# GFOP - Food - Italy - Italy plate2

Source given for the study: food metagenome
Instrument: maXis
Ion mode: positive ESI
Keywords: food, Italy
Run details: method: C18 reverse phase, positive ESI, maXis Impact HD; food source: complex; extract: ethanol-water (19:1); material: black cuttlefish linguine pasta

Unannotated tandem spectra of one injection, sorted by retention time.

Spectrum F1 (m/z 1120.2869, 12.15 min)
(227.204,37)
(309.280,99)
(1081.401,31)
(1116.748,57)
(1117.715,45)
(1118.720,35)
(1120.290,999)

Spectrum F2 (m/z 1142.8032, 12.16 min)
(309.280,63)
(1138.744,51)
(1139.079,99)
(1139.419,111)
(1139.762,165)
(1140.080,96)
(1140.432,86)
(1140.771,113)
(1142.802,999)

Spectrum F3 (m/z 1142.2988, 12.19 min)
(309.273,53)
(1138.762,66)
(1139.090,105)
(1139.377,38)
(1139.427,63)
(1139.759,113)
(1140.100,67)
(1140.424,64)
(1140.769,79)
(1142.300,999)

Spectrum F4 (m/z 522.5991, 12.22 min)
(381.334,74)
(522.598,999)

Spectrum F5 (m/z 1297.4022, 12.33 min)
(227.198,67)
(265.251,20)
(309.279,234)
(310.285,28)
(353.307,21)
(1294.371,20)
(1294.893,27)
(1297.401,999)

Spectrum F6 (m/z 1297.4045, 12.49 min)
(227.201,56)
(265.250,24)
(309.279,198)
(310.283,67)
(1294.375,17)
(1294.527,18)
(1294.904,47)
(1295.392,27)
(1297.401,999)

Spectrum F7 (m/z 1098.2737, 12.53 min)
(309.275,97)
(1094.279,85)
(1094.756,201)
(1095.050,128)
(1095.253,87)
(1095.312,78)
(1095.388,71)
(1095.736,131)
(1096.059,140)
(1096.245,52)
(1096.405,108)
(1098.272,999)

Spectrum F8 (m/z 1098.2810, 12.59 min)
(227.195,43)
(309.280,56)
(1094.261,131)
(1094.409,43)
(1094.761,164)
(1095.066,128)
(1095.276,94)
(1095.391,140)
(1095.728,51)
(1096.060,88)
(1096.256,70)
(1096.414,65)
(1096.737,116)
(1098.276,999)

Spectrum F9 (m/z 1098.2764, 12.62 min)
(227.203,52)
(309.281,76)
(1094.280,95)
(1094.734,125)
(1095.052,246)
(1095.278,85)
(1095.392,122)
(1095.745,141)
(1096.060,131)
(1096.396,174)
(1096.750,143)
(1098.274,999)

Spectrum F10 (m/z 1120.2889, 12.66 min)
(227.203,37)
(307.262,29)
(309.276,72)
(1116.735,23)
(1117.291,61)
(1117.421,24)
(1117.761,35)
(1118.307,38)
(1118.404,28)
(1120.288,999)

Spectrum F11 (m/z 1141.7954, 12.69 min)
(307.264,34)
(309.277,126)
(310.280,40)
(1138.417,45)
(1138.748,94)
(1139.088,67)
(1139.321,52)
(1139.417,60)
(1139.768,88)
(1140.100,48)
(1140.289,37)
(1141.796,999)

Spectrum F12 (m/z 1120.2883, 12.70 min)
(307.263,28)
(309.276,90)
(310.283,24)
(1116.085,23)
(1116.283,24)
(1116.768,31)
(1117.295,30)
(1117.766,50)
(1118.301,42)
(1118.741,29)
(1120.287,999)
